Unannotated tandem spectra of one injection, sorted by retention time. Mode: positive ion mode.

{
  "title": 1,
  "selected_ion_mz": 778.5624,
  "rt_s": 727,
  "mz": [778.5561, 776.5543, 775.6449, 775.5428, 774.6312, 735.5112, 733.5050, 731.5015, 724.4962, 723.4850, 722.4874, 721.4746, 639.5680, 635.5623, 634.5416, 599.4941, 598.4851, 597.4798, 577.5166, 576.5108, 575.5017, 390.3065, 389.3026, 362.2782, 361.2751, 337.2745, 267.0922, 185.0772, 184.0730, 166.0137, 164.0051, 146.9830, 124.9984, 120.9680, 99.1158, 96.0874],
  "intensity": [9, 11, 9, 11, 8, 6, 10, 5, 6, 22, 20, 45, 10, 7, 5, 40, 8, 41, 19, 7, 8, 5, 31, 7, 11, 7, 6, 26, 100, 5, 11, 68, 8, 6, 5, 8]
}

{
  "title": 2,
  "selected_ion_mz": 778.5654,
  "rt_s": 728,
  "mz": [778.5711, 776.5535, 775.5508, 774.6393, 774.5417, 735.5427, 734.5143, 733.5136, 732.5234, 723.4936, 722.4780, 721.4790, 639.5550, 633.5161, 600.5009, 599.5656, 599.4966, 598.4952, 597.4838, 577.5187, 575.4931, 389.3012, 364.2900, 363.2843, 361.2721, 307.2950, 285.0939, 205.2020, 186.0762, 185.0777, 184.0724, 164.0079, 147.1143, 146.9820, 125.0016, 109.1034],
  "intensity": [7, 12, 6, 4, 4, 4, 8, 8, 4, 24, 6, 20, 4, 4, 8, 5, 34, 10, 18, 6, 6, 14, 3, 6, 12, 6, 5, 4, 7, 7, 100, 7, 4, 57, 4, 6]
}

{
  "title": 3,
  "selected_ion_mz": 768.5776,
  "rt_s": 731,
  "mz": [768.5776, 766.5604, 756.5485, 730.4779, 729.4846, 726.5023, 725.5099, 712.5306, 711.5130, 710.5170, 709.5176, 708.5029, 707.4973, 631.5612, 631.4896, 629.5547, 628.5462, 626.5150, 605.5353, 603.5287, 563.5278, 480.3251, 463.2078, 442.2632, 441.2382, 389.3018, 203.1787, 185.0768, 184.2119, 184.0723, 167.9782, 164.0095, 146.9794, 121.1086, 120.9657, 93.0664],
  "intensity": [11, 9, 2, 2, 1, 2, 5, 1, 2, 4, 6, 3, 6, 2, 1, 2, 2, 2, 4, 2, 2, 1, 2, 1, 1, 1, 2, 4, 2, 100, 1, 10, 5, 2, 10, 1]
}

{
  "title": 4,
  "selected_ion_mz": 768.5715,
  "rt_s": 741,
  "mz": [766.5805, 766.5328, 761.6011, 729.4974, 725.5141, 723.4924, 711.5190, 710.5199, 709.6218, 709.5105, 708.4954, 707.4970, 631.5559, 629.5416, 628.5231, 627.5703, 627.5255, 625.5251, 607.5588, 606.5514, 605.5449, 583.5123, 563.5374, 561.5319, 441.2482, 436.2330, 293.2779, 185.0739, 184.0725, 182.0148, 167.9766, 164.0053, 147.9812, 146.9812, 120.9629, 104.1051],
  "intensity": [2, 2, 2, 5, 3, 4, 4, 3, 2, 7, 5, 5, 2, 2, 2, 2, 2, 2, 2, 3, 8, 2, 4, 3, 2, 2, 2, 4, 100, 3, 5, 5, 2, 12, 8, 2]
}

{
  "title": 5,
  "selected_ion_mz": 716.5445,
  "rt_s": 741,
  "mz": [578.5208, 577.5164, 575.5200, 511.5120, 401.2590, 378.2662, 339.2780, 338.2790, 295.1546, 293.2962, 282.2769, 193.1588, 184.1275, 184.0738, 164.0052, 149.1360, 123.1176],
  "intensity": [10, 23, 5, 5, 5, 4, 6, 8, 6, 6, 4, 8, 5, 100, 6, 5, 7]
}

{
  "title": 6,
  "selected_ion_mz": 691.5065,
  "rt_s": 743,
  "mz": [691.5067, 689.4883, 689.4118, 633.3564, 580.4318, 580.3818, 579.4902, 579.3907, 577.4097, 577.3638, 523.3181, 522.2438, 467.2600, 465.2291, 339.2814, 317.2332, 281.2787, 243.0913, 236.1270, 223.0549, 184.0732, 180.0992, 123.0450, 98.9874],
  "intensity": [100, 22, 3, 3, 3, 9, 4, 17, 4, 6, 4, 4, 4, 4, 4, 4, 4, 5, 3, 4, 12, 3, 4, 5]
}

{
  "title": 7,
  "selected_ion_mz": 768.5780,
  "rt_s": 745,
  "mz": [768.5723, 766.5812, 766.5363, 730.4885, 729.4872, 726.5261, 725.5091, 711.5263, 709.5209, 707.5450, 707.4968, 705.5021, 649.5227, 631.5598, 631.5153, 630.5515, 628.5585, 627.5315, 606.5660, 565.5562, 460.3082, 378.7644, 351.2587, 326.3336, 294.1256, 280.1596, 247.2433, 185.0764, 184.2030, 184.0735, 166.0063, 164.0064, 146.9787, 143.0894, 125.0034, 120.9649],
  "intensity": [9, 5, 4, 2, 5, 2, 3, 3, 3, 2, 3, 2, 2, 2, 3, 2, 2, 6, 2, 4, 2, 2, 2, 2, 2, 2, 2, 4, 2, 100, 2, 4, 2, 2, 2, 4]
}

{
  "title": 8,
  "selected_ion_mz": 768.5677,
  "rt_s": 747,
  "mz": [768.5626, 766.6876, 766.5642, 765.5597, 752.9866, 729.4943, 726.5111, 725.5209, 723.4872, 711.5339, 710.5145, 709.6039, 709.5075, 708.4912, 707.4974, 628.5253, 627.5267, 625.5128, 605.5365, 565.5636, 561.5227, 530.3509, 441.2367, 439.2410, 384.6890, 361.2783, 319.1654, 280.2766, 185.0743, 184.0725, 164.0072, 149.1322, 146.9803, 120.9650, 113.0598, 86.0976],
  "intensity": [9, 2, 6, 2, 2, 5, 2, 2, 2, 3, 4, 2, 12, 2, 2, 2, 6, 2, 2, 3, 1, 2, 2, 2, 2, 2, 2, 2, 2, 100, 14, 2, 9, 4, 2, 2]
}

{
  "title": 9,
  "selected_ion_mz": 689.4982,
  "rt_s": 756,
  "mz": [689.4958, 686.6024, 686.5571, 590.5080, 577.3732, 560.5180, 465.2267, 421.2823, 197.0860, 184.0764],
  "intensity": [100, 5, 11, 8, 6, 6, 5, 6, 6, 18]
}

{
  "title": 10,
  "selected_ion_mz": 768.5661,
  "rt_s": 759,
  "mz": [768.5746, 766.5707, 765.5201, 729.4882, 725.5071, 723.5399, 711.5202, 710.5165, 709.5215, 708.4982, 707.4973, 631.5017, 629.5588, 627.5338, 625.5076, 609.5375, 609.5122, 606.5526, 604.5409, 586.4822, 583.5236, 563.5391, 441.2420, 407.3248, 389.3069, 337.2693, 228.7549, 184.0727, 177.1646, 167.9782, 164.0073, 146.9835, 145.9982, 124.9986, 120.9674, 104.1317],
  "intensity": [10, 9, 2, 5, 5, 2, 3, 2, 7, 3, 5, 4, 2, 5, 4, 3, 2, 2, 2, 2, 2, 3, 2, 2, 2, 2, 5, 100, 3, 2, 15, 5, 3, 4, 4, 2]
}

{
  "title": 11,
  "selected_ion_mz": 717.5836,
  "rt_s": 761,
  "mz": [717.5933, 651.4994, 577.5165, 575.5062, 545.3949, 534.7599, 464.3564, 392.2410, 339.2910, 338.2768, 265.2509, 212.2103, 185.0754, 184.0722, 161.1125, 155.1417, 153.0157, 119.0861, 109.1003],
  "intensity": [3, 3, 13, 7, 3, 3, 3, 5, 11, 4, 4, 3, 6, 100, 4, 3, 3, 5, 3]
}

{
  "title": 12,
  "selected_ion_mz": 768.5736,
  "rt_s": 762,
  "mz": [766.5728, 766.5229, 729.4872, 726.5323, 725.5102, 711.5212, 710.5256, 709.4953, 708.5299, 707.5387, 707.5046, 629.5477, 627.5284, 625.5396, 607.5506, 605.5513, 583.4947, 565.5595, 563.5336, 562.5046, 443.2783, 441.2355, 422.2118, 388.3013, 268.0939, 265.2532, 185.0793, 184.0731, 167.9827, 164.0048, 146.9823, 145.9946, 120.9730, 113.1295, 107.0833, 86.0955],
  "intensity": [7, 2, 9, 4, 7, 6, 4, 4, 3, 2, 3, 3, 5, 3, 3, 6, 3, 3, 4, 3, 2, 3, 3, 3, 2, 2, 6, 100, 3, 6, 2, 3, 4, 3, 3, 7]
}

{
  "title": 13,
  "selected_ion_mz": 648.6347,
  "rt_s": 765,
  "mz": [646.5392, 633.6382, 632.6349, 630.6117, 616.6674, 614.6483, 314.3339, 283.2845, 282.3212, 282.2807, 267.2845, 266.2969, 265.2701, 264.3002, 264.2689, 263.1940, 253.2711, 252.2753, 247.2399, 221.1134, 151.1425],
  "intensity": [7, 12, 8, 6, 6, 6, 6, 5, 13, 41, 9, 7, 8, 12, 100, 8, 11, 11, 9, 6, 7]
}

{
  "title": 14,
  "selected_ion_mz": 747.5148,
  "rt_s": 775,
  "mz": [747.5093, 745.5361, 707.4958, 705.4690, 704.4757, 703.4686, 609.5245, 607.5494, 606.5547, 606.4854, 605.5523, 605.4911, 604.5278, 603.5308, 583.5027, 464.2185, 463.2260, 439.2270, 417.2343, 387.2889, 387.2469, 386.2404, 362.2795, 361.2737, 341.3028, 307.2944, 279.2651, 267.2708, 265.2525, 247.2398, 185.0737, 184.0733, 164.0085, 120.9650, 109.0997, 95.0848],
  "intensity": [10, 4, 7, 3, 11, 27, 5, 3, 11, 4, 33, 11, 3, 5, 7, 5, 5, 3, 3, 8, 3, 3, 6, 19, 3, 3, 6, 3, 4, 3, 6, 100, 22, 9, 3, 3]
}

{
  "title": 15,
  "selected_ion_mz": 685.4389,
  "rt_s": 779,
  "mz": [685.4387, 614.4714, 608.4539, 553.3474, 497.3007, 496.2722, 440.2037, 361.1960, 318.2220, 197.0747, 181.1552],
  "intensity": [100, 2, 2, 2, 3, 3, 2, 2, 3, 2, 3]
}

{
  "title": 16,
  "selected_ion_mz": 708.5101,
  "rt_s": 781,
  "mz": [706.5485, 705.5610, 665.4507, 664.4562, 663.7645, 663.5629, 663.4520, 639.4828, 609.3952, 608.5154, 608.3937, 607.3914, 565.5466, 564.5387, 554.3209, 553.3287, 552.4202, 552.3292, 551.3350, 518.3793, 507.4641, 497.2662, 496.3694, 496.2678, 495.2684, 440.1995, 439.2415, 439.2059, 341.2688, 309.2949, 306.3484, 237.1049, 185.0830, 184.1063, 184.0729, 177.1197],
  "intensity": [4, 5, 7, 27, 5, 6, 81, 6, 32, 4, 40, 74, 5, 4, 6, 9, 4, 33, 71, 7, 5, 8, 6, 11, 46, 5, 5, 4, 5, 5, 5, 5, 5, 6, 100, 7]
}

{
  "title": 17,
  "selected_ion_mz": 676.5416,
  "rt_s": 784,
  "mz": [673.6136, 664.4667, 663.4543, 608.3953, 608.3681, 607.3901, 555.9730, 552.7019, 552.3292, 551.3243, 551.0880, 507.5161, 496.2601, 495.3241, 495.2661, 440.9991, 439.1985, 363.1701, 279.2756, 242.1413, 184.0729, 83.0861],
  "intensity": [2, 4, 54, 3, 2, 100, 2, 2, 3, 61, 3, 2, 2, 3, 64, 2, 21, 2, 2, 2, 17, 4]
}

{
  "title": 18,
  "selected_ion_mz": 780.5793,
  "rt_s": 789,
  "mz": [778.5676, 777.5646, 734.5199, 725.5099, 724.4951, 723.4975, 722.4748, 721.4789, 641.5881, 640.5838, 639.5714, 600.5035, 599.5001, 598.4906, 597.4880, 578.5246, 577.5184, 575.5026, 421.3268, 420.3210, 392.2880, 390.3039, 390.2660, 389.3042, 387.2863, 363.2874, 361.2745, 337.2753, 239.2348, 185.0756, 184.0724, 164.9923, 164.0074, 146.9811, 95.0847, 93.0680],
  "intensity": [3, 2, 3, 2, 6, 20, 2, 10, 4, 3, 6, 5, 18, 4, 7, 3, 7, 4, 2, 2, 4, 7, 3, 24, 7, 8, 5, 10, 2, 5, 100, 4, 3, 27, 2, 2]
}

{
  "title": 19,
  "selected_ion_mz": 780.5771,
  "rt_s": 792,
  "mz": [778.5641, 735.5319, 734.5290, 725.5070, 724.4996, 723.4929, 722.4818, 721.4760, 641.5834, 640.5661, 639.5591, 601.5198, 600.5085, 599.4960, 598.4804, 597.4814, 578.5151, 577.5175, 575.4932, 420.3171, 392.2889, 390.3091, 389.3033, 388.2964, 387.2910, 364.2937, 363.2929, 362.2710, 361.2726, 337.2695, 185.0731, 184.0726, 164.9966, 164.0054, 146.9809, 120.9648],
  "intensity": [5, 4, 2, 3, 14, 32, 3, 8, 5, 4, 8, 3, 9, 29, 4, 6, 2, 13, 3, 2, 3, 2, 20, 3, 6, 3, 3, 2, 7, 8, 4, 100, 4, 4, 34, 3]
}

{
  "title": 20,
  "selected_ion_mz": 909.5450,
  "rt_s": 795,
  "mz": [909.5444, 907.7150, 907.5320, 906.7249, 905.7343, 878.6816, 851.6524, 831.2612, 796.4115, 788.6010, 780.5996, 773.5121, 759.5950, 668.5294, 651.5217, 650.5213, 649.5202, 648.5024, 630.5425, 629.5366, 628.5378, 627.5356, 605.5504, 430.9171, 302.0346, 284.0207, 283.0180, 280.0144, 249.1687, 247.1703, 200.9515, 185.0778, 184.1194, 184.0726, 183.9917, 140.0693],
  "intensity": [30, 4, 13, 4, 4, 3, 3, 4, 3, 4, 4, 3, 3, 4, 8, 12, 9, 4, 4, 18, 14, 6, 3, 4, 3, 5, 100, 3, 4, 5, 3, 12, 3, 39, 4, 3]
}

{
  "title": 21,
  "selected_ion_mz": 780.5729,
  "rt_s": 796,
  "mz": [778.5803, 735.5301, 724.4983, 723.4885, 722.4789, 721.4999, 642.5812, 641.5875, 640.5674, 639.5734, 601.5056, 600.5026, 599.5022, 598.5468, 598.4894, 597.4783, 578.5186, 577.5178, 576.5090, 575.4963, 391.3108, 390.3091, 389.3046, 387.2815, 363.2847, 361.2729, 339.2897, 338.2735, 337.2698, 208.0045, 186.0798, 185.0777, 184.0722, 164.9883, 146.9809, 118.0839],
  "intensity": [4, 2, 11, 15, 4, 4, 3, 7, 4, 5, 3, 8, 16, 3, 5, 6, 4, 6, 2, 2, 3, 4, 17, 3, 7, 10, 4, 2, 6, 2, 6, 2, 100, 3, 35, 2]
}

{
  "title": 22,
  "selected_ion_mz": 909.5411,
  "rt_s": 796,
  "mz": [909.5351, 907.7559, 907.7183, 907.5329, 906.7365, 905.7128, 855.7299, 852.7275, 817.1085, 773.5270, 651.5298, 650.5216, 649.5168, 630.5590, 629.5416, 628.5277, 627.5373, 586.3555, 585.5586, 585.1897, 493.1452, 463.2245, 361.2749, 356.0714, 342.3111, 341.3125, 301.0357, 287.0040, 286.9859, 284.0245, 283.0177, 258.2713, 247.1713, 231.1759, 184.0731, 159.1177],
  "intensity": [35, 4, 4, 8, 4, 4, 4, 4, 4, 4, 15, 5, 16, 6, 13, 14, 22, 5, 5, 4, 4, 4, 4, 4, 6, 7, 7, 6, 4, 9, 100, 4, 13, 4, 52, 4]
}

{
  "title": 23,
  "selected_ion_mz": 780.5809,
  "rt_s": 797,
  "mz": [780.5818, 778.5353, 777.5646, 776.6342, 734.5198, 725.5139, 724.5037, 723.4873, 721.4788, 641.5860, 640.5810, 639.5762, 600.5029, 599.5033, 597.4844, 578.5255, 577.5156, 575.5094, 446.3357, 392.2907, 390.3126, 390.2705, 389.3031, 387.2923, 363.2898, 361.2741, 337.2780, 294.3171, 186.0753, 185.0774, 184.0723, 173.0190, 164.9902, 164.0049, 146.9814, 86.0962],
  "intensity": [11, 3, 2, 3, 3, 3, 10, 17, 5, 7, 3, 7, 4, 13, 6, 3, 6, 4, 3, 4, 7, 3, 12, 7, 4, 14, 4, 4, 4, 3, 100, 3, 3, 6, 21, 3]
}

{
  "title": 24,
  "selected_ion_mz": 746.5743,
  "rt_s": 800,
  "mz": [744.6209, 744.5674, 743.8708, 703.4841, 616.3063, 615.0724, 607.5554, 606.5524, 605.5488, 604.5350, 603.5353, 602.5077, 547.9883, 390.2638, 387.2923, 361.2716, 339.2879, 308.2935, 267.2722, 266.2574, 265.2549, 247.2451, 201.1193, 201.0008, 186.0782, 185.0752, 184.0729, 137.1323, 135.0859, 123.1149, 116.0634, 110.1041, 97.0984, 95.0820, 93.0703, 86.0947],
  "intensity": [1, 2, 1, 2, 2, 1, 3, 26, 48, 5, 7, 1, 1, 3, 1, 11, 5, 7, 3, 4, 4, 4, 2, 2, 2, 8, 100, 2, 2, 2, 2, 1, 2, 1, 2, 1]
}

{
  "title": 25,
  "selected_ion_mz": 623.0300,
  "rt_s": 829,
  "mz": [623.0236, 592.3267, 569.2662, 558.0292, 541.3101, 541.0262, 539.9995, 536.9375, 515.8762, 509.8424, 481.0643, 478.0318, 477.9767, 477.9187, 455.9826, 444.5325, 437.4488, 417.9035, 415.9710, 413.8536, 397.4162, 396.3234, 363.9527, 331.9473, 330.0975, 320.8625, 320.7616, 318.9124, 284.0259, 269.9417, 227.9294],
  "intensity": [100, 16, 25, 21, 24, 27, 36, 16, 25, 25, 22, 16, 17, 21, 15, 15, 21, 27, 17, 19, 25, 15, 15, 21, 22, 17, 20, 19, 22, 20, 16]
}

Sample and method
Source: Homo sapiens
MS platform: maXis
Method: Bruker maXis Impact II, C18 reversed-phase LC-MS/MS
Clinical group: cystic fibrosis
Material: sputum
Extract: ethyl acetate and methanol
Project: Longitudinal CF Sputum Samples
